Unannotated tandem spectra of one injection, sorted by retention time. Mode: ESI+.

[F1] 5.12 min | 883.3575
W, below 15%: 155.070 / 173.081 / 217.107 / 433.206 / 111.044 / 709.314 / 735.297 / 149.071 / 561.252 / 158.118 / 717.285 / 156.074 / 389.180 / 103.077 / 736.314 / 114.093 / 83.050 / 405.171 / 261.138 / 207.116 / 127.077
S, above 50% of base peak: 883.357

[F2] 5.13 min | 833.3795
W, below 15%: 129.055 / 229.107 / 83.050 / 433.207 / 156.074 / 389.181 / 101.060 / 114.092 / 199.097 / 127.076 / 147.065 / 175.075 / 174.084 / 123.080 / 185.081 / 218.111 / 261.133
M, 15-50%: 111.044 / 173.081 / 217.107 / 833.377
S, above 50% of base peak: 155.070

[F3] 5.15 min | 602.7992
W, below 15%: 149.071 / 156.074 / 83.050 / 123.092 / 129.055 / 127.075 / 218.110 / 389.180 / 261.133 / 101.060 / 219.076 / 199.096 / 174.084 / 103.076 / 207.113 / 433.207 / 89.060 / 233.092
M, 15-50%: 173.081 / 217.107 / 111.044
S, above 50% of base peak: 155.070

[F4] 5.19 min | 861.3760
W, below 15%: 433.206 / 175.087 / 231.113 / 156.074 / 213.102 / 241.097 / 303.133 / 261.133 / 323.114 / 175.050 / 107.071 / 83.050 / 366.174
M, 15-50%: 219.076 / 149.071 / 217.107 / 259.108 / 193.097 / 173.081 / 111.044 / 365.170
S, above 50% of base peak: 155.070

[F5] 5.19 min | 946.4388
W, below 15%: 156.074 / 261.133 / 649.306 / 281.113 / 83.050 / 220.079 / 389.180 / 435.174 / 127.075 / 107.071 / 263.102 / 129.055 / 218.110 / 434.210 / 199.096 / 929.411
M, 15-50%: 219.076 / 217.107 / 173.081 / 111.044 / 433.206
S, above 50% of base peak: 155.070

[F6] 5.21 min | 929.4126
W, below 15%: 156.073 / 261.133 / 83.050 / 649.306 / 281.113 / 220.079 / 389.180 / 127.075 / 263.102 / 435.174 / 107.070 / 129.055 / 218.110 / 434.210 / 325.139 / 199.096
M, 15-50%: 219.076 / 217.107 / 173.081 / 111.044 / 433.207
S, above 50% of base peak: 155.070

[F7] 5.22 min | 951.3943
W, below 15%: 155.070 / 158.117 / 114.092 / 111.044 / 217.107 / 173.081 / 907.409 / 156.074 / 159.121 / 83.050 / 219.077 / 149.073 / 908.421 / 129.056 / 103.076
S, above 50% of base peak: 951.393

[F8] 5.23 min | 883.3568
W, below 15%: 173.081 / 217.107 / 433.207 / 219.076 / 111.044 / 389.180 / 261.133 / 149.071 / 156.076 / 83.050 / 735.294 / 649.310 / 709.312 / 199.096 / 605.281 / 345.160 / 129.056 / 113.061 / 127.077 / 101.061
M, 15-50%: 155.070
S, above 50% of base peak: 883.357

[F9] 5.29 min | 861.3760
W, below 15%: 323.113 / 213.102 / 175.087 / 261.133 / 175.050 / 156.074 / 231.113 / 107.071 / 241.097 / 366.174 / 303.134 / 260.111
M, 15-50%: 219.076 / 217.107 / 259.107 / 149.071 / 173.081 / 193.097 / 365.170 / 111.044 / 433.206
S, above 50% of base peak: 155.070

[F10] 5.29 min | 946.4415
W, below 15%: 156.076 / 261.133 / 259.107 / 149.071 / 215.118 / 281.113 / 83.050 / 649.305 / 389.188 / 233.128 / 220.079 / 218.110 / 129.055 / 435.184 / 199.097 / 107.072
M, 15-50%: 219.076 / 217.107 / 173.081 / 111.044 / 433.207
S, above 50% of base peak: 155.070

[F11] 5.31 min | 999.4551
W, below 15%: 213.102 / 129.055 / 231.113 / 185.081 / 83.050 / 433.207 / 156.074 / 303.134 / 175.050 / 241.097 / 229.107 / 260.111 / 215.118
M, 15-50%: 173.081 / 111.044 / 259.107 / 217.107 / 193.097 / 401.180 / 365.171 / 149.071
S, above 50% of base peak: 155.070

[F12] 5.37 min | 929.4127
W, below 15%: 156.073 / 261.133 / 281.113 / 83.050 / 325.139 / 220.079 / 389.180 / 649.306 / 107.071 / 263.102 / 435.174 / 218.110 / 127.075 / 434.209 / 199.096 / 129.055
M, 15-50%: 219.076 / 217.107 / 173.081 / 111.044 / 433.206
S, above 50% of base peak: 155.070

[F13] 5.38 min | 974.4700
W, below 15%: 261.133 / 281.113 / 649.306 / 156.074 / 389.180 / 325.139 / 435.174 / 129.055 / 220.080 / 107.071 / 83.050 / 434.210 / 929.412 / 218.111 / 263.102 / 199.096
M, 15-50%: 219.076 / 217.107 / 173.081 / 433.206 / 111.044
S, above 50% of base peak: 155.070

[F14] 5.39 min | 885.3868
W, below 15%: 433.207 / 389.180 / 156.074 / 261.133 / 325.139 / 281.113 / 83.050 / 220.079 / 129.055 / 435.174 / 263.103 / 127.075 / 605.280 / 237.087 / 149.071 / 218.110 / 107.071
M, 15-50%: 219.076 / 217.107 / 173.081 / 111.044
S, above 50% of base peak: 155.070

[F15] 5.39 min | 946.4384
W, below 15%: 261.133 / 156.074 / 281.113 / 649.306 / 325.139 / 220.079 / 389.180 / 83.050 / 435.174 / 107.071 / 434.210 / 218.110 / 127.075 / 263.102 / 199.096 / 129.055
M, 15-50%: 219.076 / 217.107 / 173.081 / 111.044 / 433.206
S, above 50% of base peak: 155.070

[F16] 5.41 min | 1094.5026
W, below 15%: 213.102 / 433.206 / 156.074 / 175.087 / 175.050 / 241.097 / 261.133 / 83.050 / 303.134 / 323.113 / 129.056 / 231.113 / 107.071
M, 15-50%: 219.076 / 259.108 / 217.107 / 149.071 / 173.081 / 193.097 / 111.044 / 365.170
S, above 50% of base peak: 155.070

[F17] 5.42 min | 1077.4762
W, below 15%: 213.102 / 433.206 / 175.087 / 175.050 / 156.074 / 241.097 / 231.112 / 83.050 / 323.113 / 303.133 / 261.133 / 107.070 / 129.055
M, 15-50%: 219.076 / 259.107 / 217.107 / 149.071 / 173.081 / 193.097 / 111.044 / 365.170
S, above 50% of base peak: 155.070

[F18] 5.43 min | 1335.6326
W, below 15%: 433.206 / 365.170 / 149.071 / 261.133 / 83.050 / 231.112 / 156.074 / 213.102 / 303.134 / 129.055 / 175.050 / 389.181 / 127.076 / 175.087 / 260.111 / 649.306
M, 15-50%: 259.107 / 217.107 / 173.081 / 111.044 / 193.097
S, above 50% of base peak: 155.070

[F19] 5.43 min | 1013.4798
W, below 15%: 231.113 / 251.080 / 303.134 / 149.071 / 156.074 / 213.102 / 83.050 / 241.097 / 175.050 / 260.111 / 129.055 / 365.170 / 475.206 / 433.207 / 127.075
M, 15-50%: 259.107 / 173.081 / 111.044 / 217.107 / 193.097 / 361.117
S, above 50% of base peak: 155.070

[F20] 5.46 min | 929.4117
W, below 15%: 156.074 / 261.133 / 281.113 / 325.139 / 83.050 / 649.306 / 220.079 / 435.174 / 389.180 / 107.071 / 218.110 / 127.075 / 129.055 / 263.102 / 434.209 / 199.096
M, 15-50%: 219.076 / 217.107 / 173.081 / 111.044 / 433.207
S, above 50% of base peak: 155.070

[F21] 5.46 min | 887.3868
W, below 15%: 155.072
S, above 50% of base peak: 887.388

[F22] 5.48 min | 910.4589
W, below 15%: 865.405 / 156.074 / 83.050 / 433.207 / 389.180 / 127.075 / 261.133 / 199.096 / 129.055 / 866.407 / 218.110 / 910.452
M, 15-50%: 217.107 / 173.081 / 111.044
S, above 50% of base peak: 155.070

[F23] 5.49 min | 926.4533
W, below 15%: 156.074 / 83.050 / 433.207 / 865.405 / 389.180 / 127.075 / 909.433 / 129.055 / 261.133 / 866.408 / 199.096 / 218.110 / 910.433
M, 15-50%: 173.081 / 217.107 / 111.044
S, above 50% of base peak: 155.070

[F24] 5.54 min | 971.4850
W, below 15%: 433.206 / 156.074 / 261.133 / 83.050 / 389.180 / 649.306 / 129.055 / 127.075 / 218.110 / 434.209 / 174.084 / 113.060 / 199.096 / 89.060 / 477.232 / 137.060 / 345.155
M, 15-50%: 217.107 / 173.081 / 111.044
S, above 50% of base peak: 155.070

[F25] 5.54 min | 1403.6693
W, below 15%: 433.206 / 261.133 / 83.050 / 156.074 / 649.306 / 389.180 / 127.075 / 129.055 / 477.232 / 199.096 / 113.060 / 865.406 / 218.110 / 101.060 / 434.210
M, 15-50%: 217.107 / 173.081 / 111.044
S, above 50% of base peak: 155.070

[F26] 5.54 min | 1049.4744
W, below 15%: 129.055 / 83.050 / 229.107 / 156.074 / 433.206 / 389.180 / 101.060 / 127.076 / 1049.477 / 175.075 / 218.110 / 199.096 / 147.082 / 174.087 / 123.081 / 147.066 / 261.133 / 185.081
M, 15-50%: 111.044 / 173.081 / 217.107
S, above 50% of base peak: 155.070

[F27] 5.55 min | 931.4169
W, below 15%: 173.081 / 111.044 / 217.107 / 219.076 / 156.073 / 103.076 / 158.120 / 114.093 / 218.114 / 433.216 / 83.050 / 270.320 / 434.215 / 174.086 / 389.186 / 89.061 / 123.082 / 129.055 / 127.077 / 112.048
M, 15-50%: 155.070
S, above 50% of base peak: 931.414

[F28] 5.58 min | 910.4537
W, below 15%: 156.074 / 865.405 / 83.050 / 433.207 / 129.055 / 389.180 / 127.075 / 261.133 / 199.096 / 218.110 / 910.446 / 174.084 / 101.060 / 866.409
M, 15-50%: 173.081 / 217.107 / 111.044
S, above 50% of base peak: 155.070

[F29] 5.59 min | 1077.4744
W, below 15%: 241.097 / 156.074 / 231.113 / 433.207 / 175.087 / 303.133 / 83.050 / 213.102 / 175.050 / 129.055 / 261.133 / 107.070 / 347.160
M, 15-50%: 219.076 / 149.071 / 259.107 / 217.107 / 193.097 / 173.081 / 111.044 / 365.170
S, above 50% of base peak: 155.070

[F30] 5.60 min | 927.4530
W, below 15%: 433.207 / 156.074 / 261.133 / 389.180 / 83.050 / 129.055 / 127.075 / 649.306 / 199.096 / 218.110 / 101.060 / 434.210 / 605.279 / 219.076 / 174.084 / 477.233 / 83.086 / 113.060
M, 15-50%: 217.107 / 173.081 / 111.044
S, above 50% of base peak: 155.070

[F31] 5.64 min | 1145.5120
W, below 15%: 433.206 / 83.050 / 156.073 / 261.133 / 129.055 / 389.180 / 127.075 / 649.306 / 220.079 / 263.102 / 325.139 / 281.113 / 435.175 / 199.096 / 218.110 / 175.050 / 107.071
M, 15-50%: 219.076 / 217.107 / 173.081 / 111.044
S, above 50% of base peak: 155.070

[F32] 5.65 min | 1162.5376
W, below 15%: 433.206 / 156.073 / 83.050 / 261.133 / 389.180 / 649.306 / 127.075 / 129.055 / 220.079 / 199.096 / 281.113 / 263.102 / 325.139 / 435.174 / 218.110 / 107.070 / 434.209
M, 15-50%: 219.076 / 217.107 / 173.081 / 111.044
S, above 50% of base peak: 155.070

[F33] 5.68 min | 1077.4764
W, below 15%: 433.206 / 323.113 / 213.102 / 175.087 / 156.074 / 231.112 / 83.050 / 175.050 / 303.133 / 241.097 / 261.133 / 129.055 / 107.070
M, 15-50%: 259.107 / 219.076 / 217.107 / 149.071 / 173.081 / 193.097 / 111.044 / 365.170
S, above 50% of base peak: 155.070

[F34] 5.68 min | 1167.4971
W, below 15%: 173.083 / 217.107 / 156.076 / 83.051 / 159.123 / 129.056 / 219.078 / 199.099 / 115.096 / 103.076 / 101.061 / 366.267 / 174.086 / 311.150 / 175.883 / 77.908
M, 15-50%: 158.118 / 114.092 / 111.044
S, above 50% of base peak: 1167.494 / 155.070

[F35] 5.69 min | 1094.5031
W, below 15%: 365.170 / 433.206 / 323.113 / 156.074 / 175.087 / 231.113 / 175.050 / 213.102 / 83.050 / 303.134 / 261.133 / 241.097 / 260.111 / 129.055
M, 15-50%: 259.108 / 219.076 / 217.107 / 149.071 / 173.081 / 193.097 / 111.044
S, above 50% of base peak: 155.070

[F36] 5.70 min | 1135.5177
W, below 15%: 271.321 / 103.076 / 173.081 / 111.045 / 114.092 / 673.102 / 850.526 / 217.109 / 337.273 / 324.101 / 235.240 / 115.894 / 188.120 / 79.095
M, 15-50%: 155.070
S, above 50% of base peak: 1135.514 / 270.316

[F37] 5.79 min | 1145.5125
W, below 15%: 433.206 / 156.073 / 261.133 / 83.050 / 325.139 / 389.180 / 127.075 / 649.306 / 281.113 / 129.055 / 220.079 / 435.175 / 263.102 / 199.096 / 218.110 / 107.071 / 434.210
M, 15-50%: 219.076 / 217.107 / 173.081 / 111.044
S, above 50% of base peak: 155.070

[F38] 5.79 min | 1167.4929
W, below 15%: 155.070 / 156.074 / 173.081 / 111.046 / 217.110 / 219.077 / 1123.520 / 1124.524 / 594.249 / 103.077 / 993.455 / 83.050 / 689.311 / 433.211 / 184.075 / 157.077 / 220.082 / 759.356 / 473.207 / 593.243 / 129.056
S, above 50% of base peak: 1167.493

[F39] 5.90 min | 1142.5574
W, below 15%: 156.074 / 83.050 / 127.075 / 433.207 / 129.055 / 261.133 / 389.181 / 199.096 / 113.060
M, 15-50%: 173.081 / 217.107 / 111.044
S, above 50% of base peak: 155.070

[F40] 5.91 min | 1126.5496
W, below 15%: 156.074 / 83.050 / 127.075 / 433.207 / 129.055 / 389.180 / 261.133 / 199.096 / 1081.506 / 174.084 / 218.110 / 101.060 / 113.060
M, 15-50%: 173.081 / 217.107 / 111.044
S, above 50% of base peak: 155.070

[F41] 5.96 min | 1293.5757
W, below 15%: 365.170 / 83.050 / 231.112 / 156.074 / 303.133 / 241.097 / 433.206 / 213.102 / 175.087 / 129.055 / 261.133 / 175.050 / 323.113 / 127.076
M, 15-50%: 259.107 / 219.076 / 217.107 / 149.071 / 173.081 / 111.044 / 193.097
S, above 50% of base peak: 155.070

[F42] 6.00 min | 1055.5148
W, below 15%: 433.207 / 156.074 / 83.050 / 389.180 / 127.075 / 129.055 / 649.304 / 261.133 / 345.196 / 218.110 / 174.084 / 199.096 / 434.210 / 605.280 / 101.060 / 113.060 / 85.065
M, 15-50%: 217.107 / 173.081 / 129.091 / 111.044
S, above 50% of base peak: 155.070

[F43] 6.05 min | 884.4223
W, below 15%: 103.076 / 156.074 / 433.207 / 83.050 / 397.211 / 127.075 / 129.055 / 261.133 / 89.060 / 208.102 / 389.180 / 219.076 / 133.086 / 149.071 / 174.084 / 147.101 / 316.151 / 113.060
M, 15-50%: 173.081 / 111.044 / 217.107
S, above 50% of base peak: 155.070

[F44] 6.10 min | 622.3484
W, below 15%: 217.107 / 147.047 / 173.081 / 111.044 / 89.060 / 255.090 / 225.043 / 195.050 / 191.073 / 104.079 / 95.016 / 285.009 / 208.101 / 133.086 / 281.105 / 433.207 / 241.074 / 238.080
M, 15-50%: 155.070 / 147.101 / 237.079
S, above 50% of base peak: 103.076

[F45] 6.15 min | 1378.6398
W, below 15%: 433.206 / 83.050 / 156.074 / 261.133 / 129.055 / 389.180 / 325.139 / 127.075 / 281.113 / 649.306 / 435.175 / 263.102 / 220.080 / 199.096 / 218.110 / 107.071 / 113.060
M, 15-50%: 219.076 / 217.107 / 173.081 / 111.044
S, above 50% of base peak: 155.070

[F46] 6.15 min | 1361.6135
W, below 15%: 433.207 / 83.050 / 156.074 / 261.133 / 325.139 / 129.055 / 389.180 / 127.075 / 281.113 / 220.080 / 435.175 / 263.103 / 649.307 / 199.096 / 218.110 / 113.060 / 107.071
M, 15-50%: 219.076 / 217.107 / 173.081 / 111.044
S, above 50% of base peak: 155.070

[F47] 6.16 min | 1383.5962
W, below 15%: 173.083 / 219.080 / 156.076 / 217.110 / 111.045 / 83.050 / 129.055 / 339.295 / 261.136 / 809.649 / 220.082 / 660.932 / 649.116 / 401.186 / 250.727
M, 15-50%: 155.070
S, above 50% of base peak: 1383.593

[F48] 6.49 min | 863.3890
W, below 15%: 156.074 / 83.050 / 433.206 / 103.076 / 389.180 / 129.055 / 127.075 / 149.071 / 261.133 / 113.060 / 219.076 / 218.110 / 199.096 / 174.084 / 101.060
M, 15-50%: 173.081 / 217.107 / 111.044
S, above 50% of base peak: 155.070

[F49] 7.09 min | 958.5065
W, below 15%: 173.081 / 89.060 / 217.107 / 111.044 / 268.978 / 299.043 / 147.047 / 301.041 / 286.010 / 284.031 / 133.086 / 303.019 / 95.016 / 341.071 / 104.079
M, 15-50%: 155.070 / 285.009 / 298.046 / 283.030 / 147.101
S, above 50% of base peak: 103.076 / 297.046

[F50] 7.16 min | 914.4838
W, below 15%: 173.081 / 217.107 / 89.060 / 111.044 / 299.043 / 147.047 / 268.978 / 301.040 / 133.086 / 104.079 / 341.072 / 284.031 / 286.009 / 433.207 / 309.045
M, 15-50%: 155.070 / 298.046 / 285.009 / 147.102 / 283.030
S, above 50% of base peak: 297.046 / 103.076

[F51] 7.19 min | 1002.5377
W, below 15%: 89.060 / 173.081 / 217.107 / 286.009 / 268.978 / 111.044 / 301.041 / 147.047 / 299.044 / 284.031 / 104.079 / 309.045 / 303.019 / 341.072 / 95.016
M, 15-50%: 155.070 / 285.009 / 298.046 / 283.030 / 147.101
S, above 50% of base peak: 103.076 / 297.046

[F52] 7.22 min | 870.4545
W, below 15%: 173.081 / 111.044 / 217.107 / 89.060 / 299.043 / 147.047 / 133.086 / 301.041 / 286.009 / 284.030 / 268.978 / 208.102 / 341.071 / 104.079 / 309.045
M, 15-50%: 155.070 / 298.046 / 147.101 / 283.030 / 285.009
S, above 50% of base peak: 297.046 / 103.076

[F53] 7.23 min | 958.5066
W, below 15%: 89.060 / 299.043 / 286.010 / 217.107 / 268.978 / 301.041 / 284.030 / 303.019 / 147.047 / 173.081 / 111.044 / 133.086 / 309.045 / 104.079 / 95.016
M, 15-50%: 285.009 / 298.046 / 283.030 / 155.070 / 147.101
S, above 50% of base peak: 297.046 / 103.076

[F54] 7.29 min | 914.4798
W, below 15%: 89.060 / 299.043 / 111.044 / 173.081 / 133.086 / 286.009 / 217.107 / 301.040 / 284.030 / 268.977 / 147.047 / 303.019 / 341.072 / 309.046 / 104.079
M, 15-50%: 298.046 / 285.009 / 155.070 / 283.030 / 147.101
S, above 50% of base peak: 297.046 / 103.076

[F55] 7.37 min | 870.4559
W, below 15%: 89.060 / 208.102 / 433.206 / 299.043 / 156.074 / 83.050 / 301.041 / 147.047 / 133.086 / 261.133 / 104.079 / 129.055
M, 15-50%: 298.046 / 173.081 / 111.044 / 217.107 / 285.009 / 147.102 / 283.030
S, above 50% of base peak: 155.070 / 103.076 / 297.046

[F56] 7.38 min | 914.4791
W, below 15%: 89.060 / 217.107 / 173.081 / 111.044 / 95.016 / 147.047 / 133.086 / 299.042 / 193.097 / 104.079 / 301.041 / 87.045 / 286.009 / 284.031 / 268.977
M, 15-50%: 155.070 / 147.102 / 298.046 / 285.009 / 283.030
S, above 50% of base peak: 103.076 / 297.046

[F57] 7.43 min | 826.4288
W, below 15%: 89.060 / 173.081 / 217.107 / 299.042 / 111.044 / 133.086 / 147.047 / 301.041 / 104.079 / 95.016 / 268.978 / 284.030 / 286.010 / 87.045 / 341.072
M, 15-50%: 155.070 / 298.046 / 147.102 / 283.030 / 285.009
S, above 50% of base peak: 103.076 / 297.046

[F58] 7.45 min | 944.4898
W, below 15%: 89.060 / 111.044 / 173.081 / 147.102 / 217.107 / 301.059 / 133.086 / 281.050 / 156.074 / 208.102 / 433.207 / 283.029 / 83.050 / 117.091 / 87.045 / 389.180 / 127.075 / 447.346
M, 15-50%: 103.076 / 300.062
S, above 50% of base peak: 299.061 / 155.070

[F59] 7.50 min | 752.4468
W, below 15%: 89.060 / 147.047 / 240.095 / 133.086 / 221.084 / 752.446 / 207.087 / 104.079 / 191.073 / 115.076 / 117.091 / 87.045 / 91.058 / 159.102 / 251.113 / 95.016 / 181.071 / 263.112 / 447.346
M, 15-50%: 239.095 / 147.101
S, above 50% of base peak: 103.076

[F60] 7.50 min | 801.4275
W, below 15%: 147.101 / 217.107 / 173.081 / 111.044 / 133.086 / 281.252 / 147.047 / 95.016 / 104.079 / 87.045 / 219.077 / 117.091 / 91.058 / 225.046 / 447.355 / 149.073 / 145.070 / 282.256 / 419.003
M, 15-50%: 103.076 / 155.070
S, above 50% of base peak: 801.427

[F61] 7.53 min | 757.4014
W, below 15%: 147.102 / 89.060 / 173.081 / 217.107 / 147.047 / 111.044 / 133.086 / 281.247 / 104.079 / 95.016 / 91.058 / 87.045 / 156.074 / 359.030 / 149.071 / 447.346 / 83.050 / 193.098 / 433.203
M, 15-50%: 103.076 / 155.070
S, above 50% of base peak: 757.401

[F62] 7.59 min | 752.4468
W, below 15%: 89.060 / 147.047 / 299.061 / 133.086 / 240.096 / 221.084 / 300.062 / 104.079 / 752.447 / 87.045 / 117.091 / 115.076 / 207.087 / 159.101 / 191.073 / 91.058 / 95.016 / 301.059 / 251.113
M, 15-50%: 239.095 / 147.102
S, above 50% of base peak: 103.076

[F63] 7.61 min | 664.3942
W, below 15%: 147.047 / 89.060 / 207.087 / 664.394 / 240.095 / 104.079 / 221.084 / 251.113 / 133.086 / 191.073 / 115.076 / 181.071 / 159.101 / 155.070 / 95.016 / 91.058 / 87.045 / 117.091 / 235.099
M, 15-50%: 239.095 / 147.101
S, above 50% of base peak: 103.076

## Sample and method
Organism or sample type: Homo sapiens
Acquired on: Q Exactive
Preparation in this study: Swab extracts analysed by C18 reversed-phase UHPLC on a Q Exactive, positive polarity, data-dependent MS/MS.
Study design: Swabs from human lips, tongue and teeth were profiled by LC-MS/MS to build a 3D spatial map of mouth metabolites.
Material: mouth swab
Method: C18 RP-UHPLC, Q Exactive, positive mode
Study: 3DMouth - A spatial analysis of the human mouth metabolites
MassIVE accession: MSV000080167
